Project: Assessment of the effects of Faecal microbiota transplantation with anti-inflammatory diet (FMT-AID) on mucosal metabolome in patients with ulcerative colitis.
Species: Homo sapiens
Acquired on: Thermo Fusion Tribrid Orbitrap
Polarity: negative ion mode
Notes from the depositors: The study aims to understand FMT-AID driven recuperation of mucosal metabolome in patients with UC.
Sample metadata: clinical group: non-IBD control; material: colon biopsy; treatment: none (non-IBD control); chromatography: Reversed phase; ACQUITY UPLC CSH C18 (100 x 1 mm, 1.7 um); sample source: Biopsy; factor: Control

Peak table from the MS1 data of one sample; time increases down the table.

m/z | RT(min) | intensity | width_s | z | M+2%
329.8334 | 1.50 | 2.5e4 | 14 | - | -
230.9445 | 1.50 | 2.4e4 | 12 | - | -
80.9168 | 1.50 | 2.3e4 | 34 | - | -
234.9570 | 1.53 | 2.9e5 | 11 | - | -
152.9961 | 1.53 | 2.8e5 | 33 | - | -
195.8066 | 1.53 | 2.6e5 | 28 | - | -
386.0874 | 1.53 | 2.1e5 | 28 | 1 | 40
199.8003 | 1.53 | 1.6e5 | 33 | - | -
92.0255 | 1.53 | 1.5e5 | 11 | - | -
166.8350 | 1.53 | 1.3e5 | 11 | - | -
138.9334 | 1.53 | 1.2e5 | 12 | - | -
243.0282 | 1.53 | 1.2e5 | 30 | - | -
217.0138 | 1.53 | 1.1e5 | 9 | - | -
181.0370 | 1.53 | 8.8e4 | 11 | - | -
226.9499 | 1.53 | 8.5e4 | 16 | - | -
211.0015 | 1.53 | 8.0e4 | 37 | - | -
294.0300 | 1.53 | 7.9e4 | 39 | - | -
358.0091 | 1.53 | 7.6e4 | 14 | - | -
158.8470 | 1.53 | 6.3e4 | 34 | - | -
297.8707 | 1.53 | 6.1e4 | 9 | - | -
295.8737 | 1.53 | 6.0e4 | 11 | - | -
151.0264 | 1.53 | 5.0e4 | 11 | - | -
140.9306 | 1.53 | 4.4e4 | 11 | - | -
217.0834 | 1.53 | 3.8e4 | 21 | - | -
114.0197 | 1.53 | 3.4e4 | 160 | - | -
218.0358 | 1.53 | 3.4e4 | 26 | - | -
303.0027 | 1.53 | 3.4e4 | 11 | - | -
172.8715 | 1.53 | 3.3e4 | 21 | - | -
236.8880 | 1.53 | 3.0e4 | 14 | - | -
428.0392 | 1.53 | 3.0e4 | 9 | - | -
203.1038 | 1.53 | 3.0e4 | 14 | - | -
432.0926 | 1.53 | 2.7e4 | 7 | - | -
145.0621 | 1.53 | 2.7e4 | 41 | - | -
210.9109 | 1.53 | 2.3e4 | 12 | - | -
190.8636 | 1.53 | 2.3e4 | 19 | - | -
201.0420 | 1.53 | 2.2e4 | 32 | - | -
273.8248 | 1.53 | 2.2e4 | 14 | - | -
197.9706 | 1.53 | 2.1e4 | 14 | - | -
213.8725 | 1.53 | 1.9e4 | 18 | - | -
352.1149 | 1.53 | 1.7e4 | 11 | - | -
286.9263 | 1.56 | 2.1e5 | 12 | - | -
288.9233 | 1.56 | 1.7e5 | 14 | - | -
168.9441 | 1.56 | 6.5e4 | 14 | - | -
290.9204 | 1.56 | 5.9e4 | 12 | - | -
146.8670 | 1.56 | 5.5e4 | 18 | - | -
192.9904 | 1.56 | 5.0e4 | 11 | - | -
312.9500 | 1.56 | 4.6e4 | 12 | - | -
211.8746 | 1.56 | 4.6e4 | 26 | - | -
108.9022 | 1.56 | 4.0e4 | 21 | - | -
128.8924 | 1.56 | 2.6e4 | 9 | - | -
126.0199 | 1.56 | 2.6e4 | 21 | - | -
358.8377 | 1.56 | 2.5e4 | 7 | - | -
197.7865 | 1.56 | 2.1e4 | 18 | - | -
404.6563 | 1.56 | 2.0e4 | 9 | - | -
135.0330 | 1.59 | 2.9e5 | 5 | - | -
135.0347 | 1.59 | 2.0e5 | 7 | - | -
250.9493 | 1.59 | 8.1e4 | 12 | - | -
144.8699 | 1.59 | 6.8e4 | 19 | - | -
201.7982 | 1.59 | 5.7e4 | 16 | - | -
252.9465 | 1.59 | 5.4e4 | 14 | - | -
272.0010 | 1.59 | 5.2e4 | 39 | - | -
408.0696 | 1.59 | 4.7e4 | 21 | - | -
193.8205 | 1.59 | 4.0e4 | 7 | - | -
126.9051 | 1.59 | 3.0e4 | 21 | - | -
110.8992 | 1.59 | 2.5e4 | 14 | - | -
153.8715 | 1.59 | 2.3e4 | 10 | - | -
148.8641 | 1.59 | 2.1e4 | 7 | - | -
271.8279 | 1.59 | 2.0e4 | 11 | - | -
199.8107 | 1.62 | 1.9e5 | 16 | - | -
166.8357 | 1.62 | 1.5e5 | 18 | - | -
166.8370 | 1.62 | 1.0e5 | 14 | - | -
256.9973 | 1.62 | 9.6e4 | 26 | - | -
96.9223 | 1.62 | 6.5e4 | 23 | - | -
159.8454 | 1.62 | 4.4e4 | 21 | - | -
258.9946 | 1.62 | 3.5e4 | 21 | - | -
310.1035 | 1.62 | 3.4e4 | 10 | - | -
118.0510 | 1.62 | 2.9e4 | 72 | - | -
78.9189 | 1.62 | 2.4e4 | 27 | - | -
180.8599 | 1.62 | 2.3e4 | 18 | - | -
211.0497 | 1.62 | 2.0e4 | 10 | - | -
245.7533 | 1.62 | 1.7e4 | 18 | - | -
174.8876 | 1.65 | 1.0e5 | 28 | - | -
156.8958 | 1.65 | 7.8e4 | 23 | - | -
168.8324 | 1.65 | 6.6e4 | 21 | - | -
404.0160 | 1.65 | 6.2e4 | 25 | - | -
273.0760 | 1.65 | 5.9e4 | 14 | - | -
150.8870 | 1.65 | 4.7e4 | 19 | - | -
212.8874 | 1.65 | 3.8e4 | 28 | - | -
138.9212 | 1.65 | 3.5e4 | 21 | - | -
254.9818 | 1.65 | 3.3e4 | 19 | - | -
150.8899 | 1.65 | 2.9e4 | 25 | - | -
217.1202 | 1.65 | 2.6e4 | 26 | - | -
262.7653 | 1.65 | 2.4e4 | 30 | - | -
250.0766 | 1.65 | 2.4e4 | 9 | - | -
187.1095 | 1.65 | 2.3e4 | 14 | - | -
171.8322 | 1.65 | 2.2e4 | 25 | - | -
281.1156 | 1.65 | 2.0e4 | 16 | - | -
154.8988 | 1.68 | 1.3e5 | 25 | - | -
243.7561 | 1.68 | 6.0e4 | 23 | - | -
239.7612 | 1.68 | 5.6e4 | 21 | - | -
152.8841 | 1.68 | 4.9e4 | 18 | - | -
195.8241 | 1.68 | 3.5e4 | 18 | - | -
197.7969 | 1.68 | 3.4e4 | 16 | - | -
140.9183 | 1.68 | 2.1e4 | 16 | - | -
156.9162 | 1.68 | 1.9e4 | 18 | - | -
195.8080 | 1.71 | 1.8e5 | 12 | - | -
241.7588 | 1.71 | 9.4e4 | 23 | - | -
163.8399 | 1.71 | 3.3e4 | 25 | - | -
260.7683 | 1.71 | 2.3e4 | 18 | - | -
254.8545 | 1.71 | 2.0e4 | 12 | - | -
293.0674 | 1.71 | 1.7e4 | 7 | - | -
413.6520 | 1.74 | 2.9e5 | 9 | - | -
411.6551 | 1.74 | 2.4e5 | 10 | - | -
441.6834 | 1.74 | 2.1e5 | 10 | - | -
439.6865 | 1.74 | 1.8e5 | 10 | - | -
415.6490 | 1.74 | 1.8e5 | 10 | - | -
297.7346 | 1.74 | 1.1e5 | 12 | - | -
409.6581 | 1.74 | 1.1e5 | 9 | - | -
443.6803 | 1.74 | 1.1e5 | 10 | - | -
295.7375 | 1.74 | 9.8e4 | 12 | - | -
347.0605 | 1.74 | 8.2e4 | 34 | - | -
437.6896 | 1.74 | 7.6e4 | 10 | - | -
417.6462 | 1.74 | 6.5e4 | 10 | - | -
299.7317 | 1.74 | 5.4e4 | 12 | - | -
216.8545 | 1.74 | 5.2e4 | 30 | - | -
613.1426 | 1.74 | 5.2e4 | 39 | - | -
445.6776 | 1.74 | 4.4e4 | 9 | - | -
232.0000 | 1.74 | 3.9e4 | 19 | - | -
176.8847 | 1.74 | 3.4e4 | 25 | - | -
214.8847 | 1.74 | 3.4e4 | 28 | - | -
247.9652 | 1.74 | 3.0e4 | 12 | - | -
469.7149 | 1.74 | 2.6e4 | 9 | - | -
419.6431 | 1.74 | 2.5e4 | 7 | - | -
221.8259 | 1.74 | 2.4e4 | 18 | - | -
467.7175 | 1.74 | 2.1e4 | 9 | - | -
164.0124 | 1.77 | 2.2e5 | 12 | - | -
315.8859 | 1.77 | 5.3e4 | 16 | - | -
154.9191 | 1.77 | 5.3e4 | 26 | - | -
281.9060 | 1.77 | 3.6e4 | 18 | - | -
317.8828 | 1.77 | 3.3e4 | 16 | - | -
248.9793 | 1.77 | 3.1e4 | 14 | - | -
128.0321 | 1.77 | 2.4e4 | 23 | - | -
128.8816 | 1.77 | 2.2e4 | 14 | - | -
201.8710 | 1.77 | 2.0e4 | 16 | - | -
416.6104 | 1.77 | 2.0e4 | 7 | - | -
94.9905 | 1.77 | 2.0e4 | 14 | - | -
127.8739 | 1.77 | 1.9e4 | 12 | - | -
161.8501 | 1.80 | 2.1e5 | 9 | - | -
163.8472 | 1.80 | 1.8e5 | 11 | - | -
179.8423 | 1.80 | 1.7e5 | 11 | - | -
211.8314 | 1.80 | 7.4e4 | 11 | - | -
166.0094 | 1.80 | 6.9e4 | 14 | - | -
105.0195 | 1.80 | 5.6e4 | 21 | - | -
243.7913 | 1.80 | 4.5e4 | 25 | - | -
126.8813 | 1.80 | 2.4e4 | 14 | - | -
188.8569 | 1.80 | 2.1e4 | 18 | - | -
220.8557 | 1.83 | 2.3e5 | 9 | - | -
125.8735 | 1.83 | 2.3e5 | 18 | - | -
226.0128 | 1.83 | 1.9e5 | 18 | - | -
177.8451 | 1.83 | 1.8e5 | 21 | - | -
122.8943 | 1.83 | 1.5e5 | 12 | - | -
203.8446 | 1.83 | 1.4e5 | 11 | - | -
279.9088 | 1.83 | 1.1e5 | 18 | - | -
159.8603 | 1.83 | 9.4e4 | 11 | - | -
216.9856 | 1.83 | 9.3e4 | 11 | - | -
277.7710 | 1.83 | 7.3e4 | 18 | - | -
241.7940 | 1.83 | 7.2e4 | 21 | - | -
164.9276 | 1.83 | 7.1e4 | 23 | - | -
279.7681 | 1.83 | 6.7e4 | 18 | - | -
189.8711 | 1.83 | 6.1e4 | 28 | - | -
121.9442 | 1.83 | 5.5e4 | 18 | - | -
170.8712 | 1.83 | 5.4e4 | 18 | - | -
206.8405 | 1.83 | 5.0e4 | 11 | - | -
165.8442 | 1.83 | 4.8e4 | 9 | - | -
267.9539 | 1.83 | 4.6e4 | 18 | - | -
189.8619 | 1.83 | 4.4e4 | 12 | - | -
181.8393 | 1.83 | 4.2e4 | 28 | - | -
124.8915 | 1.83 | 4.0e4 | 19 | - | -
173.0935 | 1.83 | 3.9e4 | 14 | - | -
124.8948 | 1.83 | 3.3e4 | 14 | - | -
172.8682 | 1.83 | 3.1e4 | 21 | - | -
243.9534 | 1.83 | 3.0e4 | 10 | - | -
129.0324 | 1.83 | 2.8e4 | 16 | - | -
166.9247 | 1.83 | 2.6e4 | 16 | - | -
445.9828 | 1.83 | 2.5e4 | 21 | - | -
218.0204 | 1.83 | 2.5e4 | 7 | - | -
129.8674 | 1.83 | 2.2e4 | 18 | - | -
281.7651 | 1.83 | 2.2e4 | 12 | - | -
251.8230 | 1.83 | 2.1e4 | 12 | - | -
146.9833 | 1.83 | 1.9e4 | 7 | - | -
191.8594 | 1.83 | 1.8e4 | 9 | - | -
190.8888 | 1.83 | 1.7e4 | 20 | - | -
185.8753 | 1.86 | 2.5e5 | 7 | - | -
218.8175 | 1.86 | 1.8e5 | 7 | - | -
119.9471 | 1.86 | 1.7e5 | 19 | - | -
213.8896 | 1.86 | 1.6e5 | 9 | - | -
220.8147 | 1.86 | 1.5e5 | 9 | - | -
215.8865 | 1.86 | 1.2e5 | 7 | - | -
229.8823 | 1.86 | 1.2e5 | 7 | - | -
295.0944 | 1.86 | 1.1e5 | 16 | - | -
187.8737 | 1.86 | 1.1e5 | 25 | - | -
339.8540 | 1.86 | 1.0e5 | 9 | - | -
116.0353 | 1.86 | 9.7e4 | 415 | - | -
341.8511 | 1.86 | 9.4e4 | 9 | - | -
227.8948 | 1.86 | 9.4e4 | 13 | - | -
247.9949 | 1.86 | 8.9e4 | 21 | - | -
231.8805 | 1.86 | 6.3e4 | 7 | - | -
279.0604 | 1.86 | 5.4e4 | 14 | - | -
219.8632 | 1.86 | 5.4e4 | 25 | - | -
219.8567 | 1.86 | 5.0e4 | 7 | - | -
184.8788 | 1.86 | 4.6e4 | 7 | - | -
231.8637 | 1.86 | 3.9e4 | 11 | - | -
233.8780 | 1.86 | 3.8e4 | 7 | - | -
181.9178 | 1.86 | 3.4e4 | 14 | - | -
219.9318 | 1.86 | 3.2e4 | 11 | - | -
199.8992 | 1.86 | 2.9e4 | 16 | - | -
213.8738 | 1.86 | 2.9e4 | 16 | - | -
159.8788 | 1.86 | 2.7e4 | 14 | - | -
128.0390 | 1.86 | 2.7e4 | 13 | - | -
275.9980 | 1.86 | 2.6e4 | 41 | - | -
253.9087 | 1.86 | 2.4e4 | 9 | - | -
222.8302 | 1.89 | 1.9e5 | 9 | - | -
252.9008 | 1.89 | 1.8e5 | 11 | - | -
224.8273 | 1.89 | 1.8e5 | 9 | - | -
187.8613 | 1.89 | 1.5e5 | 11 | - | -
219.8457 | 1.89 | 1.5e5 | 9 | - | -
163.8975 | 1.89 | 1.3e5 | 9 | - | -
265.8516 | 1.89 | 1.2e5 | 11 | - | -
254.8979 | 1.89 | 1.2e5 | 11 | - | -
197.9022 | 1.89 | 1.2e5 | 9 | - | -
119.9076 | 1.89 | 1.1e5 | 7 | - | -
221.8430 | 1.89 | 8.8e4 | 9 | - | -
189.8583 | 1.89 | 8.0e4 | 9 | - | -
262.9297 | 1.89 | 8.0e4 | 11 | - | -
263.8529 | 1.89 | 7.7e4 | 7 | - | -
135.9021 | 1.89 | 7.7e4 | 16 | - | -
258.8196 | 1.89 | 7.1e4 | 5 | - | -
201.9062 | 1.89 | 6.9e4 | 48 | - | -
267.8488 | 1.89 | 6.4e4 | 13 | - | -
286.8822 | 1.89 | 6.2e4 | 5 | - | -
128.0379 | 1.89 | 6.1e4 | 18 | - | -
229.8747 | 1.89 | 4.7e4 | 13 | - | -
275.8805 | 1.89 | 4.4e4 | 13 | - | -
261.8138 | 1.89 | 4.4e4 | 7 | - | -
361.8780 | 1.89 | 4.4e4 | 14 | - | -
165.8945 | 1.89 | 4.3e4 | 9 | - | -
232.8593 | 1.89 | 3.6e4 | 14 | - | -
242.8880 | 1.89 | 3.2e4 | 13 | - | -
323.9037 | 1.89 | 3.1e4 | 25 | - | -
298.9066 | 1.89 | 2.6e4 | 12 | - | -
89.0265 | 1.89 | 2.6e4 | 23 | - | -
136.9099 | 1.89 | 2.5e4 | 7 | - | -
234.8562 | 1.89 | 2.2e4 | 11 | - | -
231.8717 | 1.89 | 2.0e4 | 9 | - | -
241.8831 | 1.89 | 1.9e4 | 9 | - | -
325.9007 | 1.89 | 1.9e4 | 14 | - | -
228.0646 | 1.89 | 1.8e4 | 7 | - | -
196.0230 | 1.92 | 2.3e5 | 14 | - | -
246.9350 | 1.92 | 1.6e5 | 7 | - | -
187.0031 | 1.92 | 1.2e5 | 11 | - | -
242.0076 | 1.92 | 1.2e5 | 9 | - | -
118.9269 | 1.92 | 1.1e5 | 152 | - | -
272.9584 | 1.92 | 8.7e4 | 13 | - | -
132.8679 | 1.92 | 8.7e4 | 13 | - | -
210.9821 | 1.92 | 8.1e4 | 9 | - | -
200.0406 | 1.92 | 7.5e4 | 39 | - | -
348.8891 | 1.92 | 5.9e4 | 7 | - | -
350.8862 | 1.92 | 4.3e4 | 7 | - | -
143.9329 | 1.92 | 4.1e4 | 9 | - | -
189.0001 | 1.92 | 3.6e4 | 9 | - | -
284.0160 | 1.92 | 3.5e4 | 14 | - | -
337.0569 | 1.92 | 3.0e4 | 35 | - | -
224.9216 | 1.92 | 3.0e4 | 11 | - | -
134.8662 | 1.92 | 2.7e4 | 9 | - | -
257.9939 | 1.92 | 2.4e4 | 13 | - | -
302.0514 | 1.95 | 2.1e5 | 9 | - | -
114.9341 | 1.95 | 2.0e5 | 154 | - | -
325.0436 | 1.95 | 1.9e5 | 16 | - | -
213.0132 | 1.95 | 1.8e5 | 14 | - | -
108.0204 | 1.95 | 1.6e5 | 11 | - | -
303.0603 | 1.95 | 1.6e5 | 9 | - | -
247.0940 | 1.95 | 1.5e5 | 16 | - | -
227.9609 | 1.95 | 1.5e5 | 11 | - | -
181.9473 | 1.95 | 1.3e5 | 43 | - | -
270.9856 | 1.95 | 1.1e5 | 13 | - | -
159.9391 | 1.95 | 1.1e5 | 79 | - | -
129.9364 | 1.95 | 9.3e4 | 23 | - | -
290.9449 | 1.95 | 7.7e4 | 11 | - | -
351.0721 | 1.95 | 7.3e4 | 9 | - | -
283.1042 | 1.95 | 6.3e4 | 13 | - | -
296.9571 | 1.95 | 6.1e4 | 9 | - | -
270.9761 | 1.95 | 5.4e4 | 11 | - | -
408.0271 | 1.95 | 5.4e4 | 7 | - | -
126.0309 | 1.95 | 4.9e4 | 215 | - | -
298.9576 | 1.95 | 4.8e4 | 7 | - | -
161.9355 | 1.95 | 4.7e4 | 82 | - | -
210.9581 | 1.95 | 4.5e4 | 9 | - | -
280.9846 | 1.95 | 4.1e4 | 11 | - | -
204.9427 | 1.95 | 4.1e4 | 9 | - | -
313.9600 | 1.95 | 3.8e4 | 7 | - | -
240.0228 | 1.95 | 3.6e4 | 9 | - | -
295.9491 | 1.95 | 3.2e4 | 7 | - | -
251.9519 | 1.95 | 3.1e4 | 7 | - | -
341.9550 | 1.95 | 2.8e4 | 7 | - | -
287.0017 | 1.95 | 2.5e4 | 9 | - | -
306.0139 | 1.95 | 2.3e4 | 7 | - | -
158.9410 | 1.95 | 2.1e4 | 60 | - | -
268.9632 | 1.95 | 1.9e4 | 7 | - | -
221.9472 | 1.95 | 1.7e4 | 20 | - | -
144.9235 | 1.98 | 2.5e5 | 23 | - | -
151.0220 | 1.98 | 2.0e5 | 7 | - | -
324.9899 | 1.98 | 1.3e5 | 11 | - | -
370.9954 | 1.98 | 1.1e5 | 13 | - | -
238.0257 | 1.98 | 1.1e5 | 13 | - | -
151.0307 | 1.98 | 8.6e4 | 13 | - | -
506.0642 | 1.98 | 8.2e4 | 9 | - | -
111.0088 | 1.98 | 7.7e4 | 41 | - | -
325.9977 | 1.98 | 7.0e4 | 14 | - | -
327.9980 | 1.98 | 4.9e4 | 11 | - | -
331.0920 | 1.98 | 4.6e4 | 9 | - | -
151.0318 | 1.98 | 4.1e4 | 11 | - | -
354.0830 | 1.98 | 3.6e4 | 9 | - | -
267.0257 | 1.98 | 3.4e4 | 21 | - | -
247.9853 | 1.98 | 2.8e4 | 18 | - | -
392.9778 | 1.98 | 2.6e4 | 7 | - | -
329.9934 | 1.98 | 2.2e4 | 9 | - | -
205.0655 | 1.98 | 1.9e4 | 7 | - | -
425.0065 | 2.01 | 1.6e5 | 13 | 1 | -
300.0263 | 2.01 | 1.3e5 | 14 | - | -
196.0617 | 2.01 | 9.1e4 | 11 | - | -
265.0451 | 2.01 | 5.0e4 | 13 | - | -
461.0669 | 2.01 | 4.4e4 | 9 | - | -
417.0616 | 2.01 | 3.6e4 | 11 | - | -
513.0255 | 2.01 | 3.5e4 | 7 | - | -
212.0567 | 2.01 | 3.5e4 | 7 | - | -
367.0010 | 2.01 | 3.1e4 | 9 | - | -
451.1114 | 2.01 | 3.0e4 | 9 | - | -
279.0472 | 2.01 | 2.8e4 | 9 | - | -
399.0798 | 2.01 | 2.7e4 | 14 | - | -
360.1533 | 2.01 | 2.6e4 | 16 | - | -
399.0975 | 2.01 | 2.6e4 | 7 | - | -
468.1015 | 2.01 | 2.6e4 | 9 | - | -
264.0288 | 2.01 | 2.6e4 | 14 | - | -
245.1143 | 2.01 | 2.5e4 | 25 | - | -
163.0402 | 2.01 | 2.2e4 | 11 | - | -
173.0072 | 2.01 | 2.0e4 | 119 | - | -
443.1085 | 2.04 | 1.7e5 | 11 | - | -
306.0690 | 2.04 | 1.1e5 | 18 | - | -
243.0543 | 2.04 | 7.5e4 | 14 | - | -
456.0851 | 2.04 | 7.2e4 | 11 | - | -
322.9893 | 2.04 | 7.0e4 | 11 | - | -
310.0254 | 2.04 | 5.9e4 | 14 | - | -
279.0487 | 2.04 | 4.3e4 | 14 | - | -
243.0526 | 2.04 | 4.1e4 | 14 | - | -
658.1237 | 2.04 | 3.6e4 | 7 | - | -
413.0876 | 2.04 | 3.4e4 | 13 | - | -
405.1054 | 2.04 | 3.2e4 | 9 | - | -
503.0936 | 2.04 | 3.0e4 | 14 | - | -
375.0149 | 2.04 | 2.7e4 | 13 | - | -
306.0749 | 2.04 | 2.6e4 | 20 | - | -
150.0564 | 2.04 | 2.2e4 | 14 | - | -
287.0528 | 2.04 | 2.0e4 | 14 | - | -
319.9857 | 2.04 | 1.9e4 | 11 | - | -
523.0545 | 2.07 | 1.5e5 | 11 | 1 | -
307.0566 | 2.07 | 1.5e5 | 18 | - | -
200.0567 | 2.07 | 1.4e5 | 16 | - | -
243.0701 | 2.07 | 1.2e5 | 16 | - | -
306.0503 | 2.07 | 9.8e4 | 16 | - | -
244.0602 | 2.07 | 9.6e4 | 16 | - | -
290.0663 | 2.07 | 8.3e4 | 9 | - | -
316.0422 | 2.07 | 6.7e4 | 16 | - | -
446.1194 | 2.07 | 6.0e4 | 11 | - | -
328.0408 | 2.07 | 5.4e4 | 14 | - | -
361.9991 | 2.07 | 5.3e4 | 16 | 1 | -
140.0353 | 2.07 | 5.2e4 | 18 | - | -
347.0740 | 2.07 | 5.1e4 | 16 | - | -
495.1193 | 2.07 | 4.7e4 | 11 | - | -
594.1807 | 2.07 | 4.4e4 | 14 | - | -
384.0826 | 2.07 | 4.3e4 | 14 | - | -
130.9442 | 2.07 | 3.6e4 | 25 | - | -
359.0046 | 2.07 | 3.6e4 | 14 | - | -
76.5144 | 2.07 | 3.3e4 | 18 | - | -
333.0585 | 2.07 | 3.3e4 | 14 | - | -
133.9917 | 2.07 | 3.1e4 | 29 | - | -
280.0371 | 2.07 | 3.0e4 | 14 | - | -
410.0795 | 2.07 | 3.0e4 | 7 | - | -
575.0265 | 2.07 | 2.9e4 | 11 | - | -
147.0664 | 2.07 | 2.8e4 | 14 | - | -
317.0631 | 2.07 | 2.7e4 | 14 | - | -
492.1251 | 2.07 | 2.6e4 | 7 | - | -
514.1071 | 2.07 | 2.2e4 | 9 | - | -
201.9972 | 2.07 | 2.1e4 | 7 | - | -
347.0272 | 2.07 | 2.1e4 | 13 | - | -
76.5151 | 2.07 | 2.0e4 | 16 | - | -
379.9542 | 2.07 | 1.7e4 | 14 | - | -
110.0248 | 2.09 | 1.1e5 | 16 | - | -
331.0793 | 2.09 | 7.6e4 | 16 | - | -
275.0530 | 2.09 | 4.7e4 | 14 | - | -
72.2668 | 2.09 | 2.9e4 | 14 | - | -
443.0723 | 2.09 | 2.7e4 | 13 | - | -
